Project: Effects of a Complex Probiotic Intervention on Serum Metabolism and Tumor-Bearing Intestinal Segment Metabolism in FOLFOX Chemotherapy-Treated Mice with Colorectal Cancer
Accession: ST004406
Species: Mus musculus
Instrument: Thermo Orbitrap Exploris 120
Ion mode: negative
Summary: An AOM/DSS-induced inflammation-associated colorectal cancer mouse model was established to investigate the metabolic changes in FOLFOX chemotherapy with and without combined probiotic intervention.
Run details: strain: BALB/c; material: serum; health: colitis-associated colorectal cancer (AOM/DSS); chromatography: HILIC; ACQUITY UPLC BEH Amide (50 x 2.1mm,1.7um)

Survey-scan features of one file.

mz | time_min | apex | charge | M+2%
309.170 | 2.33 | 4.1e4 | - | -
840.573 | 2.33 | 2.8e4 | - | -
159.029 | 2.33 | 2.5e4 | - | -
293.092 | 2.33 | 2.3e4 | - | -
231.943 | 2.33 | 2.0e4 | - | -
216.980 | 2.34 | 3.4e5 | - | -
357.134 | 2.34 | 3.6e4 | - | -
274.103 | 2.34 | 3.3e4 | - | -
241.143 | 2.34 | 3.0e4 | - | -
194.045 | 2.34 | 2.6e4 | - | -
267.089 | 2.34 | 2.6e4 | - | -
182.003 | 2.34 | 1.9e4 | - | -
230.996 | 2.35 | 5.6e5 | 1 | 5
277.072 | 2.35 | 1.7e5 | 1 | -
309.100 | 2.35 | 9.0e4 | - | -
410.199 | 2.35 | 4.0e4 | - | -
753.381 | 2.35 | 2.6e4 | - | -
269.175 | 2.37 | 4.3e5 | 1 | -
267.159 | 2.37 | 1.1e5 | 1 | -
686.329 | 2.37 | 7.9e4 | 1 | -
276.076 | 2.37 | 3.6e4 | - | -
555.153 | 2.37 | 3.1e4 | - | -
345.137 | 2.37 | 3.0e4 | - | -
207.004 | 2.37 | 1.9e4 | - | -
662.329 | 2.38 | 1.0e5 | - | -
223.169 | 2.38 | 7.1e4 | - | -
388.194 | 2.38 | 3.0e4 | - | -
642.360 | 2.39 | 9.1e4 | - | -
325.201 | 2.39 | 2.5e4 | - | -
246.087 | 2.39 | 2.4e4 | - | -
265.074 | 2.39 | 2.1e4 | - | -
213.882 | 2.39 | 1.9e4 | - | -
257.175 | 2.40 | 3.6e5 | 1 | -
295.154 | 2.40 | 7.3e4 | - | -
364.212 | 2.40 | 7.1e4 | - | -
640.344 | 2.40 | 4.2e4 | - | -
186.076 | 2.40 | 2.5e4 | - | -
188.082 | 2.42 | 9.6e5 | 1 | -
283.077 | 2.42 | 9.1e5 | 1 | -
215.032 | 2.42 | 4.0e5 | 1 | 34
256.058 | 2.42 | 2.4e5 | 1 | 32
638.329 | 2.42 | 1.3e5 | 1 | -
251.078 | 2.42 | 1.2e5 | - | -
146.959 | 2.42 | 1.9e4 | - | -
386.199 | 2.43 | 1.7e5 | - | -
614.329 | 2.43 | 8.0e4 | - | -
175.097 | 2.43 | 2.0e4 | - | -
267.123 | 2.43 | 2.0e4 | - | -
242.051 | 2.44 | 3.6e5 | 1 | -
285.093 | 2.44 | 1.4e5 | - | -
525.032 | 2.44 | 7.4e4 | - | -
258.074 | 2.44 | 4.6e4 | - | -
222.097 | 2.44 | 4.6e4 | - | -
144.102 | 2.44 | 4.1e4 | - | -
273.090 | 2.44 | 3.7e4 | - | -
262.012 | 2.44 | 3.1e4 | - | -
141.016 | 2.45 | 1.7e6 | - | -
130.050 | 2.45 | 4.3e5 | - | -
643.287 | 2.45 | 2.8e5 | - | -
384.184 | 2.45 | 1.8e5 | - | -
281.239 | 2.45 | 8.0e4 | - | -
666.289 | 2.45 | 6.7e4 | - | -
136.862 | 2.45 | 6.5e4 | - | -
236.078 | 2.45 | 5.8e4 | - | -
261.087 | 2.45 | 5.7e4 | 1 | -
229.007 | 2.45 | 3.6e4 | - | -
480.118 | 2.45 | 2.7e4 | - | -
367.104 | 2.45 | 2.5e4 | - | -
299.073 | 2.45 | 2.4e4 | - | -
103.035 | 2.46 | 7.7e5 | - | -
599.318 | 2.46 | 5.0e5 | 1 | -
253.092 | 2.46 | 3.6e5 | 1 | -
193.071 | 2.46 | 2.0e5 | - | -
255.159 | 2.46 | 1.2e5 | - | -
202.108 | 2.46 | 8.2e4 | - | -
336.071 | 2.46 | 5.9e4 | - | -
229.047 | 2.46 | 3.1e4 | - | -
244.896 | 2.46 | 3.0e4 | - | -
211.170 | 2.46 | 2.7e4 | - | -
240.046 | 2.46 | 2.6e4 | - | -
249.149 | 2.46 | 2.3e4 | - | -
224.802 | 2.46 | 2.2e4 | - | -
595.287 | 2.49 | 1.1e6 | 1 | -
491.336 | 2.49 | 1.1e5 | 1 | -
261.006 | 2.49 | 3.8e4 | - | -
647.317 | 2.52 | 1.2e5 | - | -
544.266 | 2.52 | 4.9e4 | - | -
359.150 | 2.52 | 4.6e4 | - | -
237.097 | 2.52 | 3.5e4 | - | -
389.105 | 2.52 | 3.0e4 | - | -
236.991 | 2.52 | 2.3e4 | - | -
643.286 | 2.53 | 1.5e6 | 1 | 14
212.023 | 2.53 | 1.7e5 | - | -
314.063 | 2.53 | 1.0e5 | - | -
382.168 | 2.53 | 7.9e4 | - | -
299.185 | 2.53 | 5.0e4 | - | -
283.270 | 2.53 | 4.8e4 | - | -
169.833 | 2.53 | 4.1e4 | - | -
105.989 | 2.53 | 3.6e4 | - | -
158.938 | 2.53 | 3.6e4 | - | -
135.970 | 2.53 | 3.5e4 | - | -
172.957 | 2.53 | 3.3e4 | - | -
82.954 | 2.53 | 3.3e4 | - | -
368.943 | 2.53 | 2.9e4 | - | -
685.098 | 2.53 | 2.3e4 | - | -
185.154 | 2.53 | 2.2e4 | - | -
103.035 | 2.54 | 1.8e6 | - | -
701.289 | 2.54 | 5.8e5 | - | -
358.168 | 2.54 | 5.2e5 | 1 | -
341.082 | 2.54 | 4.2e5 | - | -
109.040 | 2.54 | 4.2e5 | 1 | -
704.263 | 2.54 | 4.0e5 | 1 | -
717.263 | 2.54 | 3.2e5 | - | -
327.216 | 2.54 | 3.2e5 | 1 | -
139.025 | 2.54 | 2.9e5 | - | -
803.308 | 2.54 | 2.8e5 | - | -
165.005 | 2.54 | 2.7e5 | - | -
106.041 | 2.54 | 2.4e5 | - | -
825.290 | 2.54 | 2.4e5 | - | -
102.038 | 2.54 | 2.4e5 | - | -
140.009 | 2.54 | 2.0e5 | - | -
267.992 | 2.54 | 2.0e5 | - | -
720.238 | 2.54 | 1.9e5 | - | -
194.905 | 2.54 | 1.6e5 | - | -
96.020 | 2.54 | 1.6e5 | - | -
204.029 | 2.54 | 1.4e5 | - | -
134.864 | 2.54 | 1.4e5 | - | -
184.012 | 2.54 | 1.3e5 | - | -
677.245 | 2.54 | 1.2e5 | - | -
125.899 | 2.54 | 1.2e5 | - | -
145.014 | 2.54 | 1.1e5 | - | -
229.064 | 2.54 | 1.1e5 | - | -
326.090 | 2.54 | 1.1e5 | - | -
248.092 | 2.54 | 1.0e5 | - | -
367.038 | 2.54 | 9.0e4 | - | -
308.076 | 2.54 | 8.7e4 | - | -
341.109 | 2.54 | 8.2e4 | - | -
136.891 | 2.54 | 8.1e4 | - | -
160.040 | 2.54 | 7.8e4 | - | -
200.041 | 2.54 | 7.6e4 | - | -
95.025 | 2.54 | 7.6e4 | - | -
97.004 | 2.54 | 7.5e4 | - | -
389.019 | 2.54 | 6.9e4 | - | -
300.951 | 2.54 | 6.6e4 | - | -
412.182 | 2.54 | 6.5e4 | - | -
253.144 | 2.54 | 6.4e4 | - | -
356.170 | 2.54 | 6.2e4 | - | -
440.176 | 2.54 | 6.0e4 | - | -
157.036 | 2.54 | 5.6e4 | - | -
404.993 | 2.54 | 5.3e4 | - | -
805.215 | 2.54 | 5.1e4 | - | -
399.164 | 2.54 | 4.9e4 | - | -
437.289 | 2.54 | 4.4e4 | - | -
272.087 | 2.54 | 4.2e4 | - | -
190.025 | 2.54 | 4.0e4 | - | -
127.897 | 2.54 | 4.0e4 | - | -
401.180 | 2.54 | 3.9e4 | - | -
126.904 | 2.54 | 3.7e4 | - | -
193.024 | 2.54 | 3.6e4 | - | -
207.138 | 2.54 | 3.5e4 | - | -
102.031 | 2.54 | 3.2e4 | - | -
335.065 | 2.54 | 3.0e4 | - | -
260.087 | 2.54 | 3.0e4 | - | -
203.988 | 2.54 | 2.9e4 | - | -
489.971 | 2.54 | 2.9e4 | - | -
206.045 | 2.54 | 2.8e4 | - | -
251.095 | 2.54 | 2.8e4 | - | -
125.035 | 2.54 | 2.5e4 | - | -
239.128 | 2.54 | 2.5e4 | - | -
236.952 | 2.54 | 2.5e4 | - | -
131.071 | 2.54 | 2.5e4 | - | -
260.077 | 2.54 | 2.2e4 | - | -
236.051 | 2.54 | 2.2e4 | - | -
311.167 | 2.54 | 2.2e4 | - | -
111.000 | 2.54 | 2.1e4 | - | -
118.014 | 2.54 | 2.1e4 | - | -
295.263 | 2.54 | 2.0e4 | - | -
211.133 | 2.54 | 2.0e4 | - | -
292.059 | 2.54 | 2.0e4 | - | -
231.076 | 2.54 | 2.0e4 | - | -
215.082 | 2.55 | 2.6e5 | - | -
75.008 | 2.55 | 2.2e5 | - | -
617.271 | 2.55 | 1.5e5 | - | -
205.122 | 2.55 | 5.5e4 | - | -
172.029 | 2.55 | 5.4e4 | - | -
158.020 | 2.55 | 5.2e4 | - | -
197.807 | 2.55 | 4.8e4 | - | -
297.169 | 2.55 | 4.7e4 | - | -
283.966 | 2.55 | 4.6e4 | - | -
220.031 | 2.55 | 4.0e4 | - | -
263.037 | 2.55 | 3.8e4 | - | -
264.021 | 2.55 | 3.6e4 | - | -
254.014 | 2.55 | 2.4e4 | - | -
115.076 | 2.55 | 2.4e4 | - | -
316.060 | 2.55 | 2.2e4 | - | -
167.931 | 2.55 | 2.2e4 | - | -
282.994 | 2.55 | 2.1e4 | - | -
329.232 | 2.55 | 2.0e4 | - | -
282.083 | 2.56 | 2.8e5 | 1 | -
173.025 | 2.56 | 2.6e5 | - | -
258.045 | 2.56 | 2.1e4 | - | -
235.952 | 2.58 | 3.2e4 | - | -
143.071 | 2.58 | 2.8e4 | - | -
571.287 | 2.59 | 8.2e5 | - | -
325.087 | 2.59 | 6.9e5 | - | -
243.159 | 2.59 | 1.2e5 | - | -
299.081 | 2.59 | 1.0e5 | - | -
203.045 | 2.59 | 8.1e4 | - | -
330.030 | 2.59 | 6.7e4 | - | -
425.122 | 2.59 | 6.2e4 | - | -
262.047 | 2.59 | 5.9e4 | - | -
159.056 | 2.59 | 5.5e4 | - | -
148.970 | 2.59 | 5.2e4 | - | -
87.045 | 2.59 | 4.9e4 | - | -
222.029 | 2.59 | 3.3e4 | - | -
568.266 | 2.59 | 2.6e4 | - | -
266.041 | 2.59 | 2.0e4 | - | -
246.073 | 2.60 | 1.9e5 | 1 | -
322.059 | 2.60 | 1.7e5 | - | -
298.069 | 2.60 | 8.9e4 | - | -
398.121 | 2.60 | 6.4e4 | - | -
569.271 | 2.60 | 5.8e4 | - | -
404.062 | 2.60 | 5.4e4 | - | -
351.131 | 2.60 | 5.0e4 | - | -
300.066 | 2.60 | 3.7e4 | - | -
217.052 | 2.60 | 3.4e4 | - | -
204.063 | 2.60 | 2.8e4 | - | -
165.067 | 2.60 | 2.6e4 | - | -
402.087 | 2.60 | 2.3e4 | - | -
309.056 | 2.60 | 2.3e4 | - | -
524.297 | 2.60 | 1.9e4 | - | -
160.061 | 2.61 | 1.1e6 | 1 | -
283.077 | 2.61 | 8.1e5 | 1 | 26
119.034 | 2.61 | 7.6e5 | 1 | -
249.048 | 2.61 | 3.1e5 | - | -
356.152 | 2.61 | 2.1e5 | - | -
256.058 | 2.61 | 2.0e5 | 1 | 36
216.086 | 2.61 | 6.7e4 | - | -
244.082 | 2.61 | 4.2e4 | - | -
331.155 | 2.61 | 3.9e4 | - | -
213.185 | 2.61 | 2.6e4 | - | -
156.004 | 2.61 | 2.0e4 | - | -
228.083 | 2.62 | 5.1e5 | - | -
103.039 | 2.62 | 4.7e5 | - | -
307.083 | 2.62 | 3.9e5 | 1 | -
330.165 | 2.62 | 3.0e5 | - | -
366.202 | 2.62 | 2.8e5 | 1 | -
385.160 | 2.62 | 2.7e5 | 1 | -
369.176 | 2.62 | 2.5e5 | - | -
214.107 | 2.62 | 1.7e5 | - | -
288.059 | 2.62 | 1.3e5 | - | -
299.097 | 2.62 | 1.1e5 | - | -
99.008 | 2.62 | 1.0e5 | - | -
340.123 | 2.62 | 9.7e4 | - | -
301.058 | 2.62 | 8.5e4 | - | -
327.191 | 2.62 | 8.3e4 | - | -
174.076 | 2.62 | 7.9e4 | - | -
278.087 | 2.62 | 7.1e4 | - | -
241.037 | 2.62 | 6.2e4 | - | -
175.097 | 2.62 | 6.2e4 | - | -
131.084 | 2.62 | 5.2e4 | - | -
208.118 | 2.62 | 4.8e4 | - | -
360.145 | 2.62 | 4.6e4 | - | -
156.066 | 2.62 | 4.3e4 | - | -
323.040 | 2.62 | 4.2e4 | - | -
220.081 | 2.62 | 3.9e4 | - | -
262.092 | 2.62 | 3.9e4 | - | -
204.078 | 2.62 | 3.5e4 | - | -
380.099 | 2.62 | 3.1e4 | - | -
205.028 | 2.62 | 2.9e4 | - | -
342.118 | 2.62 | 2.6e4 | - | -
427.171 | 2.62 | 2.4e4 | - | -
159.029 | 2.62 | 2.3e4 | - | -
105.019 | 2.62 | 2.1e4 | - | -
161.008 | 2.62 | 1.9e4 | - | -
189.066 | 2.63 | 1.7e6 | 1 | -
366.107 | 2.63 | 1.3e6 | - | -
215.032 | 2.63 | 1.3e6 | 1 | 34
252.061 | 2.63 | 5.7e5 | 1 | -
288.075 | 2.63 | 2.6e5 | 1 | -
310.149 | 2.63 | 2.4e5 | - | -
212.089 | 2.63 | 2.3e5 | - | -
293.207 | 2.63 | 2.0e5 | - | -
87.020 | 2.63 | 1.9e5 | - | -
383.144 | 2.63 | 1.7e5 | - | -
333.058 | 2.63 | 1.6e5 | - | -
319.090 | 2.63 | 1.5e5 | - | -
291.094 | 2.63 | 1.1e5 | - | -
306.086 | 2.63 | 9.6e4 | - | -
313.168 | 2.63 | 9.6e4 | - | -
197.092 | 2.63 | 9.5e4 | - | -
286.964 | 2.63 | 8.8e4 | - | -
234.998 | 2.63 | 8.0e4 | - | -
237.972 | 2.63 | 8.0e4 | - | -
225.063 | 2.63 | 7.2e4 | - | -
288.962 | 2.63 | 7.0e4 | - | -
228.063 | 2.63 | 7.0e4 | - | -
158.081 | 2.63 | 6.7e4 | - | -
157.025 | 2.63 | 6.7e4 | - | -
269.086 | 2.63 | 6.4e4 | - | -
296.225 | 2.63 | 6.3e4 | - | -
217.061 | 2.63 | 5.5e4 | - | -
337.093 | 2.63 | 5.3e4 | - | -
374.144 | 2.63 | 5.3e4 | - | -
276.076 | 2.63 | 5.2e4 | - | -
370.078 | 2.63 | 4.8e4 | - | -
198.089 | 2.63 | 4.2e4 | - | -
361.070 | 2.63 | 3.9e4 | - | -
188.034 | 2.63 | 3.8e4 | - | -
158.045 | 2.63 | 3.6e4 | - | -
379.066 | 2.63 | 3.5e4 | - | -
72.993 | 2.63 | 3.5e4 | - | -
455.218 | 2.63 | 3.4e4 | - | -
364.091 | 2.63 | 3.2e4 | - | -
279.252 | 2.63 | 3.0e4 | - | -
291.050 | 2.63 | 2.9e4 | - | -
132.099 | 2.63 | 2.9e4 | - | -
139.014 | 2.63 | 2.6e4 | - | -
183.077 | 2.63 | 2.4e4 | - | -
331.126 | 2.63 | 2.3e4 | - | -
191.055 | 2.63 | 2.1e4 | - | -
172.040 | 2.63 | 2.0e4 | - | -
120.020 | 2.63 | 1.9e4 | - | -
188.082 | 2.64 | 2.6e5 | - | -
113.024 | 2.64 | 2.3e5 | - | -
165.033 | 2.64 | 2.2e5 | - | -
277.072 | 2.64 | 1.6e5 | - | -
365.088 | 2.64 | 1.4e5 | - | -
232.064 | 2.64 | 1.3e5 | - | -
200.092 | 2.64 | 1.3e5 | - | -
267.082 | 2.64 | 9.7e4 | - | -
359.118 | 2.64 | 9.5e4 | - | -
180.058 | 2.64 | 9.4e4 | - | -
221.154 | 2.64 | 8.5e4 | - | -
154.036 | 2.64 | 8.4e4 | - | -
263.057 | 2.64 | 6.8e4 | - | -
410.146 | 2.64 | 6.7e4 | - | -
173.047 | 2.64 | 6.4e4 | - | -
439.192 | 2.64 | 6.0e4 | - | -
113.035 | 2.64 | 5.7e4 | - | -
154.061 | 2.64 | 5.5e4 | - | -
205.052 | 2.64 | 5.1e4 | - | -
253.055 | 2.64 | 5.0e4 | - | -
335.078 | 2.64 | 4.5e4 | - | -
210.016 | 2.64 | 3.6e4 | - | -
163.024 | 2.64 | 3.5e4 | - | -
275.116 | 2.64 | 2.8e4 | - | -
133.014 | 2.64 | 2.6e4 | - | -
485.067 | 2.64 | 2.5e4 | - | -
221.799 | 2.64 | 2.0e4 | - | -
281.098 | 2.65 | 7.5e5 | 1 | -
398.165 | 2.65 | 7.2e5 | 1 | -
176.092 | 2.65 | 6.2e5 | - | -
283.028 | 2.65 | 3.4e5 | - | -
397.114 | 2.65 | 2.9e5 | - | -
457.234 | 2.65 | 2.7e5 | 1 | -
193.034 | 2.65 | 2.5e5 | - | -
437.212 | 2.65 | 2.4e5 | - | -
303.080 | 2.65 | 1.9e5 | - | -
322.076 | 2.65 | 1.7e5 | - | -
159.040 | 2.65 | 1.4e5 | - | -
88.040 | 2.65 | 1.4e5 | - | -
428.176 | 2.65 | 1.3e5 | - | -
300.105 | 2.65 | 1.0e5 | - | -
102.056 | 2.65 | 9.7e4 | - | -
282.032 | 2.65 | 9.4e4 | - | -
396.118 | 2.65 | 8.5e4 | - | -
185.012 | 2.65 | 8.0e4 | - | -
473.237 | 2.65 | 7.7e4 | - | -
199.057 | 2.65 | 7.7e4 | - | -
272.098 | 2.65 | 7.5e4 | - | -
254.079 | 2.65 | 7.0e4 | - | -
481.234 | 2.65 | 6.7e4 | 1 | -
209.066 | 2.65 | 6.4e4 | - | -
431.218 | 2.65 | 6.1e4 | - | -
208.028 | 2.65 | 5.4e4 | - | -
207.076 | 2.65 | 5.4e4 | - | -
321.079 | 2.65 | 5.1e4 | - | -
324.092 | 2.65 | 4.7e4 | - | -
190.050 | 2.65 | 4.5e4 | - | -
255.214 | 2.65 | 4.1e4 | - | -
325.076 | 2.65 | 3.7e4 | - | -
313.039 | 2.65 | 3.3e4 | - | -
223.797 | 2.65 | 3.2e4 | - | -
235.120 | 2.65 | 2.8e4 | - | -
349.124 | 2.65 | 2.5e4 | - | -
236.991 | 2.65 | 2.5e4 | - | -
305.238 | 2.65 | 2.3e4 | - | -
635.281 | 2.67 | 2.9e5 | - | -
128.071 | 2.67 | 1.7e5 | - | -
219.976 | 2.67 | 1.1e5 | - | -
251.077 | 2.67 | 9.8e4 | - | -
435.251 | 2.67 | 3.9e4 | - | -
485.198 | 2.67 | 2.8e4 | - | -
185.117 | 2.67 | 2.7e4 | - | -
115.076 | 2.67 | 2.1e4 | - | -
242.220 | 2.67 | 2.1e4 | - | -
149.944 | 2.67 | 2.0e4 | - | -
146.045 | 2.68 | 1.9e5 | - | -
143.991 | 2.68 | 8.8e4 | - | -
